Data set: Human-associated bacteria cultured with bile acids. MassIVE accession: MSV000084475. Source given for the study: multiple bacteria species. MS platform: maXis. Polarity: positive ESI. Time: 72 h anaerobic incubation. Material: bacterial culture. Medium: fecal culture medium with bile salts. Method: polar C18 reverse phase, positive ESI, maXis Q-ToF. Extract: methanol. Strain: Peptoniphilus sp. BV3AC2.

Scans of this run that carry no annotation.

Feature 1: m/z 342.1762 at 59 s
ions = [(116.0699,0.60),(129.0652,0.57),(129.1006,0.47),(136.0416,0.46),(136.0754,0.54),(155.0836,0.47),(173.0869,1.00),(185.1647,0.65),(199.1114,0.72),(255.1509,0.44),(268.0974,0.45),(287.1062,0.56),(329.1941,0.92),(330.1196,0.43)]

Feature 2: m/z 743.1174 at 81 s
ions = [(105.0692,0.32),(122.0952,0.26),(360.1985,0.08),(382.1750,0.06),(422.0458,0.06),(538.9854,0.06),(540.0001,0.06),(548.8975,0.06),(617.5848,0.06),(621.5312,0.06),(622.0264,1.00),(623.0326,0.35),(624.0449,0.08),(632.7922,0.06)]

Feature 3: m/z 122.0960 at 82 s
ions = [(77.0381,0.30),(78.9834,0.04),(79.0535,0.27),(79.9832,0.05),(81.0583,0.05),(93.0459,0.06),(95.0471,0.11),(96.9963,0.14),(97.0844,0.03),(99.9485,0.05),(103.0549,0.72),(105.0447,0.21),(105.0703,1.00),(106.0735,0.22)]

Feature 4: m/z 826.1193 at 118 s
ions = [(146.0632,0.04),(188.0706,0.40),(189.0735,0.07),(190.0766,0.02),(204.7664,0.02),(205.0979,0.09),(280.1184,0.02),(341.1618,0.02),(398.0284,0.02),(503.2341,0.02),(540.0179,0.03),(622.0265,1.00),(623.0347,0.15),(624.0563,0.02)]

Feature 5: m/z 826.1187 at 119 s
ions = [(146.0604,0.02),(159.0934,0.02),(188.0343,0.01),(188.0704,0.42),(189.0764,0.06),(190.0819,0.01),(205.0990,0.18),(206.1000,0.04),(455.9873,0.02),(540.0217,0.03),(558.0242,0.02),(622.0303,1.00),(623.0370,0.12),(624.0348,0.02)]

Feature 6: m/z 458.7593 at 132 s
ions = [(84.0797,0.46),(86.0588,0.18),(86.0961,0.20),(110.0689,0.58),(129.1033,1.00),(132.1016,0.32),(155.0817,0.41),(173.0930,0.20),(183.1113,0.27),(189.0907,0.37),(229.1196,0.34),(379.2242,0.28),(456.2483,0.20),(458.7551,0.25)]

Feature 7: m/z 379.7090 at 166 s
ions = [(113.0784,0.14),(120.0824,0.42),(129.0988,0.18),(173.0498,0.14),(199.1043,0.24),(217.1347,1.00),(218.1379,0.35),(219.1518,0.23),(227.1071,0.27),(245.1240,0.50),(246.1179,0.21),(260.1510,0.17),(268.1658,0.36),(344.1801,0.23)]

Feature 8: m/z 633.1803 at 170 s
ions = [(86.0974,0.04),(120.0798,0.05),(136.0747,0.03),(186.1214,0.03),(284.1295,0.07),(303.0864,0.09),(325.0657,0.04),(331.0998,0.18),(332.0995,0.04),(359.0415,0.02),(483.1108,0.06),(484.1138,0.02),(631.1644,0.04),(633.1781,1.00)]

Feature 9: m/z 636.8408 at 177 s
ions = [(166.0542,0.53),(201.1276,0.24),(217.1323,0.24),(227.1021,0.87),(229.1169,0.23),(245.1278,0.82),(265.1224,0.47),(326.1630,0.23),(374.1725,1.00),(375.1763,0.23),(445.2444,0.26),(491.2298,0.32),(583.3219,0.22),(584.3262,0.31)]

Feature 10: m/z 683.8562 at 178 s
ions = [(120.0806,0.53),(147.0791,0.17),(217.1333,0.39),(219.1503,1.00),(245.1275,0.21),(247.1443,0.62),(318.1863,0.47),(319.1830,0.17),(333.1759,0.24),(403.2045,0.15),(480.2603,0.18),(525.2640,0.26),(525.7891,0.16),(560.7784,0.15)]

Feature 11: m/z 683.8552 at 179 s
ions = [(86.0983,0.32),(120.0809,0.59),(129.1009,0.19),(186.1232,0.27),(217.1366,0.16),(219.1488,1.00),(247.1465,0.92),(249.1530,0.18),(318.1800,0.20),(326.1757,0.20),(333.1832,0.18),(525.2713,0.31),(561.2899,0.30),(570.2988,0.16)]

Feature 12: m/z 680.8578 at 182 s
ions = [(86.0956,0.42),(143.1164,0.24),(171.1130,0.28),(226.1187,0.48),(228.1391,0.19),(356.1652,0.17),(465.2016,0.29),(473.7213,0.30),(474.2213,0.19),(587.2950,0.28),(595.8039,0.82),(596.3100,1.00),(596.8110,0.33),(597.3051,0.19)]

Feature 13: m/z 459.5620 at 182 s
ions = [(86.0956,0.85),(120.0779,0.30),(143.1189,0.54),(191.1183,1.00),(219.1134,0.59),(233.1642,0.15),(241.0662,0.26),(245.1866,0.29),(319.1391,0.15),(346.0873,0.16),(346.6625,0.15),(410.6835,0.14),(411.1781,0.17),(433.1954,0.21)]

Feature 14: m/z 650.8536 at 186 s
ions = [(120.0776,0.14),(133.0594,0.11),(173.1266,0.12),(201.1229,0.19),(213.0871,0.13),(217.1332,0.20),(230.1139,1.00),(231.1133,0.11),(300.1939,0.22),(337.2266,0.16),(365.2189,0.17),(366.2274,0.13),(463.2507,0.10),(594.3182,0.20)]

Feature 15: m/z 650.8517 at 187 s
ions = [(86.0961,0.22),(120.0831,0.23),(136.0754,0.24),(183.1508,0.12),(201.1259,0.33),(213.0916,0.20),(230.1135,1.00),(231.1206,0.16),(252.1324,0.16),(300.1930,0.35),(337.2264,0.28),(365.2144,0.14),(463.2580,0.14),(609.3439,0.12)]

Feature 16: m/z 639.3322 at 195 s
ions = [(86.0961,0.06),(120.0817,0.11),(150.0586,0.07),(171.1482,0.13),(199.1466,0.08),(245.1281,0.12),(475.2371,0.07),(491.7362,0.26),(492.2293,0.07),(540.2652,1.00),(540.7654,0.60),(541.2691,0.14),(543.8497,0.06),(602.0099,0.06)]

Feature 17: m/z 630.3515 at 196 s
ions = [(120.0790,0.21),(150.0588,0.37),(199.1085,0.17),(199.1444,0.25),(227.1021,0.55),(229.1223,0.17),(229.1549,1.00),(249.1291,0.38),(342.1828,0.23),(455.2649,0.26),(475.2202,0.35),(476.2246,0.17),(583.3291,0.51),(584.3256,0.38)]

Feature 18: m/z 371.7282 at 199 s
ions = [(86.0964,1.00),(127.0883,0.16),(155.0819,0.42),(183.1478,0.25),(195.1482,0.17),(196.1540,0.10),(217.1325,0.47),(223.1313,0.11),(245.1339,0.14),(276.0353,0.10),(284.1455,0.13),(286.1231,0.10),(298.9848,0.10),(320.1800,0.12)]

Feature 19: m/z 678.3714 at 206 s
ions = [(86.0964,0.94),(136.0779,1.00),(137.0778,0.15),(229.1549,0.14),(231.1695,0.14),(249.1597,0.35),(258.1118,0.12),(277.1525,0.39),(576.2814,0.13),(601.3161,0.13),(621.3589,0.14),(643.7887,0.12),(652.3577,0.15),(678.3700,0.23)]

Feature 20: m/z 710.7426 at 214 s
ions = [(86.0960,1.00),(136.0751,0.61),(181.0993,0.20),(183.1490,0.13),(199.1800,0.69),(227.1743,0.50),(231.1714,0.29),(292.1269,0.22),(390.2379,0.18),(421.1666,0.16),(423.3070,0.13),(627.3821,0.14),(693.4062,0.17),(710.7344,0.25)]

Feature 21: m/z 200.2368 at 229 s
ions = [(76.9285,0.11),(90.9456,0.12),(112.0763,0.11),(116.1452,1.00),(117.9601,0.08),(128.9502,0.09),(140.9565,0.08),(155.9778,0.13),(158.9663,0.11),(159.9436,0.11),(165.9711,0.09),(185.1201,0.11),(195.8054,0.12),(200.2399,0.89)]

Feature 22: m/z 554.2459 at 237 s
ions = [(80.9521,0.06),(86.0976,0.06),(129.0688,0.05),(154.0578,0.08),(212.0664,0.05),(273.0629,0.07),(316.0538,0.06),(316.9012,0.08),(321.0956,0.07),(341.2546,0.10),(499.8223,0.05),(500.2113,0.05),(538.2856,0.06),(554.2463,1.00)]

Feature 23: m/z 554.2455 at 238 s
ions = [(284.0434,0.01),(343.8490,0.01),(367.1483,0.01),(434.1123,0.01),(465.5182,0.02),(484.2484,0.01),(500.2166,0.02),(518.2300,0.06),(519.1893,0.01),(519.2441,0.01),(536.2374,0.14),(537.2377,0.03),(538.2373,0.02),(554.2477,1.00)]

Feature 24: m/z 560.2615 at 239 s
ions = [(97.9945,0.04),(188.9918,0.04),(189.0840,0.03),(337.2517,0.04),(376.4011,0.03),(391.1169,0.03),(431.2705,0.03),(487.2181,0.03),(516.1746,0.04),(540.2139,0.03),(554.2441,0.09),(557.2500,0.10),(558.2362,0.07),(560.2601,1.00)]

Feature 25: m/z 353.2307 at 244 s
ions = [(84.0822,0.14),(116.0326,0.10),(123.0819,0.10),(127.0042,0.10),(169.0997,0.12),(171.0785,0.10),(206.9810,0.10),(219.0352,0.13),(221.0291,0.11),(221.1052,0.10),(253.0644,0.10),(288.9400,0.10),(324.1219,0.10),(353.2299,1.00)]

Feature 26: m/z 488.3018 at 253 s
ions = [(220.9872,0.06),(277.8613,0.05),(288.8826,0.08),(304.0806,0.07),(313.2792,0.10),(315.1084,0.06),(337.8413,0.06),(366.8224,0.06),(372.9972,0.05),(413.2616,0.11),(419.1189,0.06),(428.2007,0.05),(470.2770,0.06),(488.3030,1.00)]

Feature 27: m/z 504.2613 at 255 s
ions = [(86.0571,0.04),(130.0444,0.03),(348.3062,0.04),(403.1230,0.05),(416.8334,0.04),(429.2191,0.04),(460.2655,0.04),(474.7363,0.04),(475.7596,0.05),(486.2539,0.24),(498.2539,0.04),(501.2636,0.03),(502.3100,0.06),(504.2602,1.00)]

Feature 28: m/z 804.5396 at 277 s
ions = [(80.9458,0.11),(82.9451,0.12),(118.9688,0.12),(173.1312,0.12),(183.1875,0.12),(410.8494,0.11),(509.9994,0.11),(539.5610,0.15),(540.5283,0.11),(612.6876,0.11),(672.5023,0.12),(760.0164,0.14),(774.1457,0.14),(804.5436,1.00)]

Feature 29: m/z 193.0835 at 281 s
ions = [(77.0405,0.20),(79.0520,0.08),(91.0545,0.10),(107.0485,0.73),(108.0535,0.09),(117.9405,0.09),(128.9817,0.10),(135.0453,1.00),(136.0491,0.09),(140.9588,0.11),(159.0210,0.05),(162.8998,0.07),(188.9213,0.06)]

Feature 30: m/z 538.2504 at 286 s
ions = [(84.9585,0.05),(99.9861,0.05),(104.1083,0.08),(115.9557,0.04),(184.0789,0.11),(214.0172,0.05),(277.9094,0.05),(372.2275,0.05),(400.8281,0.04),(481.2307,0.05),(487.9025,0.06),(520.2375,0.21),(523.2697,0.05),(538.2532,1.00)]

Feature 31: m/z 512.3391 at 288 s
ions = [(98.0374,0.11),(104.1052,0.32),(172.0229,0.16),(176.9435,0.14),(184.0720,1.00),(188.9178,0.14),(275.1138,0.13),(320.9788,0.17),(348.8910,0.11),(369.1158,0.11),(402.9621,0.17),(419.4561,0.12),(446.8268,0.14),(458.0523,0.15)]

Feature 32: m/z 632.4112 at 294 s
ions = [(337.2535,0.05),(355.2643,1.00),(356.2667,0.28),(357.2713,0.04),(373.2744,0.16),(374.2776,0.05),(401.2529,0.03),(431.2758,0.08),(437.7728,0.03),(447.2413,0.14),(448.2494,0.05),(465.2534,0.25),(466.2590,0.04),(483.2590,0.03)]

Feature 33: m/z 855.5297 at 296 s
ions = [(121.0838,0.04),(355.2675,0.09),(431.2788,0.07),(447.2435,0.30),(448.2446,0.08),(449.2483,0.04),(465.2556,0.60),(466.2575,0.23),(483.2592,0.05),(515.2050,0.04),(545.2072,0.05),(623.2090,0.04),(801.8046,0.05),(855.5293,1.00)]

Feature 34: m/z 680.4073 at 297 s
ions = [(355.2643,1.00),(356.2648,0.36),(357.2709,0.07),(373.2785,0.29),(374.2804,0.13),(428.2725,0.09),(447.2434,0.13),(451.2432,0.06),(456.2489,0.07),(465.2527,0.22),(466.2495,0.07),(623.9072,0.09),(624.9105,0.08),(642.3780,0.08)]

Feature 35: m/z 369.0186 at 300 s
ions = [(109.0675,0.13),(145.0973,0.16),(147.1137,0.13),(159.1176,0.31),(183.1261,0.15),(199.1506,0.17),(211.1411,0.18),(241.0175,0.14),(245.1538,0.30),(254.2041,0.25),(285.1766,0.14),(287.2049,0.13),(327.6630,0.15),(355.2620,1.00)]

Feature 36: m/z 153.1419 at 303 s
ions = [(84.9553,0.34),(90.9016,0.45),(92.8976,0.34),(96.0796,0.91),(98.0869,0.51),(98.9736,0.43),(111.0886,0.40),(113.9630,1.00),(116.0034,0.43),(118.9201,0.23),(128.0893,0.41)]

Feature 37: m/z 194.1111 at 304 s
ions = [(90.9022,0.04),(105.0685,0.11),(107.0488,0.45),(108.0541,0.06),(111.0376,0.08),(113.9366,0.07),(116.0050,0.06),(118.9520,0.06),(135.0441,1.00),(136.9310,0.05),(158.9268,0.07),(170.9168,0.06),(183.0343,0.05),(188.9227,0.05)]

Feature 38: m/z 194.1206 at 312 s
ions = [(92.8948,0.10),(100.9883,0.07),(107.0488,1.00),(107.9592,0.07),(125.9899,0.13),(130.9797,0.12),(135.0459,0.95),(136.0438,0.26),(152.9283,0.08),(161.9375,0.12),(161.9596,0.11),(172.9511,0.08),(172.9710,0.11),(180.9129,0.11)]

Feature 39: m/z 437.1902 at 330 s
ions = [(117.9970,0.06),(157.1082,0.10),(159.0218,0.06),(161.9716,0.07),(205.0119,0.07),(208.2390,0.08),(214.9136,0.07),(261.9412,0.07),(288.9172,0.07),(289.6912,0.07),(330.0094,0.07),(333.1767,0.07),(375.2275,0.07),(437.1897,1.00)]

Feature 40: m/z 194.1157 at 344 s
ions = [(107.0499,0.37),(108.9603,0.07),(121.0272,0.06),(132.9267,0.07),(134.9428,0.08),(135.0443,1.00),(136.0484,0.17),(153.0364,0.06),(165.0741,0.09),(167.0715,0.08),(172.9526,0.06),(188.9258,0.07),(189.9244,0.06),(194.1192,0.27)]

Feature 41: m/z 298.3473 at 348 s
ions = [(119.9595,0.08),(137.9678,0.06),(163.1481,0.06),(165.0320,0.05),(170.9318,0.08),(176.9405,0.05),(183.0647,0.08),(186.2198,0.39),(187.2244,0.12),(207.8657,0.06),(241.1028,0.08),(255.8837,0.07),(282.2758,0.07),(298.3495,1.00)]

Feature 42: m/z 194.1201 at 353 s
ions = [(77.0398,0.12),(84.9597,0.07),(86.9947,0.07),(97.0756,0.10),(97.9903,0.16),(105.0424,0.08),(107.0487,0.40),(135.0445,1.00),(136.0083,0.15),(140.9520,0.07),(154.0746,0.07),(168.9861,0.11),(188.9257,0.11),(194.1187,0.10)]

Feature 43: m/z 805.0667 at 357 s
ions = [(357.2784,0.07),(358.2822,0.02),(415.2823,1.00),(416.2853,0.22),(417.2900,0.02),(433.2928,0.16),(434.2950,0.04),(608.4183,0.05),(608.9232,0.04),(609.4239,0.02)]

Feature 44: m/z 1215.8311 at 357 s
ions = [(431.2574,0.05),(432.2629,0.01),(449.2612,0.01),(823.5391,1.00),(824.5420,0.47),(825.5432,0.15),(826.5501,0.02),(827.5306,0.03),(829.5572,0.03)]

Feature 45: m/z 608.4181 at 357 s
ions = [(339.2690,0.05),(357.2793,1.00),(358.2828,0.33),(359.2914,0.05),(403.2690,0.06),(403.7641,0.03),(412.2733,0.05),(431.2473,0.17),(432.2486,0.06),(449.2577,0.33),(450.2610,0.05),(467.2680,0.14),(468.2742,0.08),(608.4247,0.04)]

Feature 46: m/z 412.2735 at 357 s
ions = [(81.0679,0.04),(95.0845,0.04),(121.1038,0.05),(135.1161,0.08),(147.1173,0.05),(149.1338,0.06),(161.1332,0.05),(195.1384,0.07),(215.1770,0.05),(235.1675,0.08),(243.2102,0.06),(357.2810,1.00),(358.2820,0.14),(395.2280,0.09)]

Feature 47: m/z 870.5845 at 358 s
ions = [(216.0610,0.04),(263.2360,0.05),(306.2764,0.08),(337.2749,1.00),(338.2796,0.25),(339.2784,0.04),(417.2381,0.09),(460.2852,0.21),(461.2869,0.10),(473.2445,0.05),(475.2343,0.17),(478.2919,0.92),(479.2950,0.29),(480.3029,0.06)]

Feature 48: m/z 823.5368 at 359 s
ions = [(429.2273,0.16),(431.2482,0.43),(432.2552,0.17),(437.1935,0.18),(437.2682,0.28),(449.2577,0.50),(450.2618,0.24),(467.2712,0.51),(609.3876,0.17),(618.3906,0.19),(627.3921,0.13),(627.8972,0.14),(628.3995,0.14),(823.5422,1.00)]

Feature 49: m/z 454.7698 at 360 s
ions = [(149.1329,0.05),(221.1561,0.04),(339.2655,0.07),(353.1233,0.04),(357.2789,0.42),(358.2841,0.16),(359.2858,0.04),(404.2891,0.06),(413.2377,0.06),(415.2808,1.00),(416.2869,0.26),(431.2681,0.05),(433.2903,0.28),(449.2643,0.07)]

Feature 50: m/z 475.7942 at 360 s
ions = [(80.9467,0.48),(240.1028,0.20),(280.1489,0.48),(337.2020,0.15),(337.2714,1.00),(413.2356,0.28),(415.2849,0.61),(416.2899,0.24),(431.2442,0.33),(432.2530,0.16),(437.2630,0.33),(449.2565,0.56),(450.2604,0.24),(467.2687,0.22)]

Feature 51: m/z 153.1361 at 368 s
ions = [(94.0678,0.08),(96.0806,0.19),(106.0660,0.09),(118.9218,0.09),(125.1087,0.15),(125.9396,0.05),(135.0894,0.06),(151.0917,0.10),(153.1382,1.00)]

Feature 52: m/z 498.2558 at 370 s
ions = [(86.0966,0.14),(104.1054,0.13),(124.9995,0.07),(167.9782,0.02),(184.0737,1.00),(185.0735,0.04),(186.0804,0.03),(258.1077,0.02),(306.0997,0.02),(313.2777,0.02),(328.9185,0.02),(437.2034,0.07),(457.2270,0.02),(478.3360,0.02)]

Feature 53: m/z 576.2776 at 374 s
ions = [(86.0952,0.27),(104.1069,0.59),(137.1409,0.11),(165.0011,0.13),(283.2292,0.14),(315.1579,0.12),(429.1911,0.14),(431.2811,0.21),(437.2066,0.14),(459.2487,1.00),(479.2661,0.16),(518.3248,0.25),(573.4816,0.33),(574.4767,0.35)]

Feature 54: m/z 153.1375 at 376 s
ions = [(98.0845,0.11),(102.9509,0.08),(107.0728,0.08),(111.0872,0.11),(116.0617,0.07),(124.9058,0.09),(125.1082,0.13),(127.1215,0.03),(153.1378,1.00)]

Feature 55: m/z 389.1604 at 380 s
ions = [(91.0535,0.40),(167.0870,0.18),(211.0246,0.62),(212.0220,0.15),(229.0348,0.63),(247.0463,1.00),(248.0488,0.29),(269.0429,0.18),(287.0518,0.38),(288.0611,0.21),(305.0673,0.29),(306.0691,0.18),(323.0751,0.65),(324.0779,0.18)]

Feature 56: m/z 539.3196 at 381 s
ions = [(80.9467,0.02),(128.9508,0.02),(146.9842,0.02),(184.0709,0.04),(199.0417,0.02),(223.1165,0.02),(271.8385,0.02),(283.2616,0.06),(303.0191,0.02),(340.3185,0.14),(340.3685,0.02),(349.0822,0.02),(485.2671,0.05),(539.3197,1.00)]

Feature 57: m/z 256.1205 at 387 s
ions = [(183.0938,0.04),(187.0830,0.05),(189.0971,0.09),(191.1090,0.06),(196.1006,0.88),(197.1046,0.07),(203.1071,0.33),(205.1061,0.29),(208.0964,0.05),(215.1085,0.16),(217.1041,0.26),(224.1126,0.05),(226.1112,1.00),(227.1142,0.09)]

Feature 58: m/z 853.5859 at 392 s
ions = [(82.9458,0.11),(84.0457,0.14),(204.0872,0.11),(216.0991,0.11),(293.2167,0.11),(303.9618,0.12),(418.9987,0.11),(446.7614,0.10),(507.1203,0.10),(553.7542,0.10),(579.1827,0.09),(794.6060,0.11),(795.6396,0.10),(853.5854,1.00)]

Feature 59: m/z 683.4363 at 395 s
ions = [(80.9499,0.08),(262.1598,0.09),(331.2229,0.07),(342.8732,0.06),(355.2570,0.06),(360.3384,0.06),(370.2718,0.10),(460.3045,0.07),(465.2616,0.08),(470.7881,0.06),(487.2885,0.15),(502.4221,0.07),(681.2487,0.07),(683.4341,1.00)]

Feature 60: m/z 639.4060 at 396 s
ions = [(124.0746,0.06),(171.0686,0.07),(184.8899,0.06),(187.0319,0.07),(283.2646,0.13),(315.2004,0.05),(335.8781,0.05),(385.2424,0.05),(439.8974,0.05),(452.3680,0.05),(512.7188,0.05),(597.0265,0.05),(637.1043,0.10),(639.4034,1.00)]

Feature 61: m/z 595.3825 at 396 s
ions = [(89.0621,0.08),(114.0607,0.08),(125.0613,0.10),(149.0608,0.08),(262.2067,0.11),(286.8090,0.08),(286.8497,0.09),(313.7103,0.10),(343.7951,0.09),(397.2810,0.08),(399.1777,0.10),(427.9307,0.09),(592.4067,0.08),(595.3789,1.00)]

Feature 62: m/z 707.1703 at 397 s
ions = [(86.0957,0.17),(184.0721,1.00),(225.2153,0.09),(265.0678,0.11),(298.8538,0.10),(303.1923,0.09),(371.8411,0.10),(437.2118,0.11),(477.2150,0.09),(505.2250,0.11),(523.4795,0.14),(618.4742,0.10),(630.0350,0.10),(707.1696,0.74)]

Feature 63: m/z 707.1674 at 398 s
ions = [(86.0951,0.08),(184.0736,1.00),(207.2152,0.06),(242.8538,0.08),(244.8377,0.07),(286.1566,0.05),(300.9230,0.07),(319.0162,0.06),(429.8395,0.06),(497.3036,0.06),(500.3605,0.07),(584.0770,0.06),(671.0759,0.06),(707.1738,0.67)]

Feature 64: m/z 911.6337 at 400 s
ions = [(252.9870,0.12),(365.1137,0.12),(384.3803,0.12),(440.2209,0.15),(465.1091,0.12),(503.1869,0.16),(509.8080,0.11),(522.3040,0.14),(594.8401,0.14),(619.0893,0.12),(647.2131,0.13),(831.4111,0.15),(845.4349,0.13),(911.6296,1.00)]

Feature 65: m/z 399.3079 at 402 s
ions = [(105.0437,0.07),(109.0993,0.07),(115.9633,0.06),(135.1229,0.09),(202.1653,0.09),(203.1478,0.08),(219.9808,0.07),(225.1264,0.06),(257.9854,0.07),(290.9464,0.07),(298.2697,0.12),(373.9637,0.07),(388.1845,0.07),(399.3065,1.00)]

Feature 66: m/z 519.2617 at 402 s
ions = [(90.9768,0.09),(104.1066,0.08),(184.0739,0.34),(203.9091,0.07),(210.1095,0.10),(216.9247,0.09),(321.2355,0.07),(343.2305,0.09),(399.1106,0.07),(502.3127,0.12),(504.3127,0.08),(511.0768,0.07),(517.3748,1.00),(519.2645,0.94)]

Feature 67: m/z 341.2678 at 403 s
ions = [(83.0848,0.20),(97.0709,0.11),(97.1020,0.20),(111.1154,0.09),(112.0851,0.13),(114.0908,0.10),(134.0488,0.10),(136.1258,0.11),(149.1383,0.09),(163.1484,0.14),(200.2082,0.11),(280.2725,0.15),(298.2771,0.10),(341.2638,1.00)]

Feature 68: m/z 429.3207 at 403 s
ions = [(90.9762,0.09),(109.0980,0.09),(114.0759,0.09),(147.0111,0.11),(153.9339,0.08),(158.9666,0.24),(171.0141,0.09),(226.9521,0.10),(234.1369,0.10),(271.1605,0.09),(301.1237,0.13),(383.2956,0.11),(427.3081,0.14),(429.3191,1.00)]

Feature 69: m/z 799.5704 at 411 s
ions = [(184.0727,0.57),(193.1227,0.04),(247.1725,0.05),(337.2617,0.04),(355.2646,1.00),(356.2665,0.38),(357.2634,0.04),(373.2658,0.06),(374.2751,0.05),(538.5241,0.11),(539.5171,0.03),(709.5082,0.05),(727.5298,0.08),(728.5416,0.03)]

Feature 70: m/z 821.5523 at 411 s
ions = [(86.0984,0.11),(184.0745,0.90),(185.0809,0.20),(186.0791,0.07),(267.1408,0.06),(309.2154,0.05),(336.2830,0.05),(398.9240,0.05),(560.4990,0.08),(568.9989,0.06),(642.5722,0.11),(643.5872,0.06),(765.5959,0.05),(821.5574,1.00)]

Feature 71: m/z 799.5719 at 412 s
ions = [(80.0539,0.04),(184.0736,0.88),(227.1441,0.05),(245.1584,0.08),(247.1708,0.09),(353.2585,0.06),(355.2633,1.00),(356.2666,0.26),(373.2707,0.12),(448.6602,0.05),(538.5153,0.09),(709.5227,0.06),(727.5234,0.05),(728.5341,0.07)]

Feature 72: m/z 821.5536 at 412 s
ions = [(184.0721,1.00),(185.0773,0.07),(283.0209,0.07),(293.1938,0.07),(351.1864,0.07),(369.0782,0.06),(405.3206,0.07),(513.0394,0.13),(560.5057,0.08),(568.1275,0.07),(591.2143,0.07),(680.2318,0.07),(818.6871,0.09),(821.5565,0.70)]

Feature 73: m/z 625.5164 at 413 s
ions = [(289.9432,0.03),(311.2933,0.03),(331.9608,0.04),(382.3305,0.02),(393.9722,0.03),(413.9748,0.03),(475.9963,0.04),(477.9907,0.09),(540.0071,0.20),(541.0055,0.03),(558.0190,0.05),(559.0198,0.03),(622.0284,1.00),(623.0309,0.26)]

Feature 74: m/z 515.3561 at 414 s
ions = [(153.9846,0.10),(199.0188,0.10),(254.8834,0.13),(257.2659,0.14),(313.2865,0.09),(368.1774,0.09),(369.1231,0.11),(379.1856,0.12),(397.2707,0.12),(450.1281,0.12),(500.3800,0.10),(506.3575,0.11),(512.4995,0.15),(515.3614,1.00)]

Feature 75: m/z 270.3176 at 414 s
ions = [(82.0289,0.05),(102.1290,0.04),(160.0890,0.03),(182.0920,0.06),(184.2034,0.03),(186.2221,0.42),(187.2253,0.11),(199.0419,0.05),(209.1011,0.05),(212.2241,0.05),(230.1144,0.03),(230.1396,0.03),(254.2511,0.07),(270.3157,1.00)]

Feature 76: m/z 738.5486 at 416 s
ions = [(125.0175,0.01),(128.9554,0.02),(184.0746,0.04),(203.0530,0.02),(242.8492,0.01),(264.9388,0.01),(393.2088,0.01),(468.8911,0.02),(484.3276,0.02),(673.5042,0.03),(735.5168,0.02),(736.4890,0.02),(736.5376,0.02),(738.5493,1.00)]

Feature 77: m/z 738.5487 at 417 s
ions = [(184.0726,0.02),(218.9181,0.02),(242.1246,0.02),(264.9282,0.02),(267.1068,0.01),(310.1801,0.02),(332.9169,0.02),(352.2796,0.01),(374.2350,0.01),(471.9359,0.02),(576.4932,0.02),(735.5147,0.04),(736.5239,0.02),(738.5508,1.00)]

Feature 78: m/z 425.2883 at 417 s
ions = [(118.9696,0.21),(135.0375,0.23),(159.0211,0.37),(167.1019,0.22),(177.1272,0.20),(184.0815,0.19),(184.8877,0.29),(186.1466,0.17),(219.1035,0.21),(287.1192,0.18),(288.2703,0.22),(290.9247,0.18),(377.2511,0.18),(425.2912,1.00)]

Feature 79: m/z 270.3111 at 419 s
ions = [(85.1054,0.05),(86.0615,0.05),(86.1043,0.04),(95.0806,0.05),(100.0762,0.05),(102.1249,0.08),(121.1031,0.05),(128.9540,0.04),(158.1530,0.05),(186.2225,1.00),(187.2216,0.08),(196.9305,0.05),(209.1129,0.05),(218.1145,0.04)]

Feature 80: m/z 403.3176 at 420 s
ions = [(103.0550,0.09),(115.9609,0.15),(120.0822,1.00),(122.0682,0.10),(131.0084,0.08),(136.9567,0.07),(166.0849,0.13),(167.0878,0.14),(262.1477,0.07),(296.9518,0.08),(303.1577,0.08),(307.1957,0.10),(359.1749,0.08),(403.3180,0.21)]

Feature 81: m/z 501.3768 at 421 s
ions = [(90.9760,0.06),(153.0585,0.03),(157.0241,0.04),(158.9626,0.08),(159.9653,0.03),(180.9877,0.03),(226.9529,0.07),(240.2306,0.03),(284.8160,0.04),(297.8380,0.04),(360.3355,0.03),(365.1808,0.03),(453.2495,0.09),(501.3768,1.00)]

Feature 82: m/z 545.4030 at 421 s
ions = [(80.9474,0.11),(125.0933,0.05),(146.9831,0.05),(184.8926,0.08),(192.9896,0.05),(217.0518,0.06),(239.8887,0.05),(305.1544,0.05),(321.8583,0.05),(329.2459,0.05),(373.2615,0.05),(485.3337,0.05),(543.3601,0.08),(545.4055,1.00)]

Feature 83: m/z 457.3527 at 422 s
ions = [(82.9454,0.11),(99.0438,0.08),(109.1042,0.11),(119.0856,0.06),(134.9711,0.07),(184.8950,0.11),(184.9762,0.13),(191.1786,0.06),(212.9106,0.07),(241.1436,0.07),(256.9875,0.09),(281.0766,0.06),(290.9416,0.09),(457.3499,1.00)]
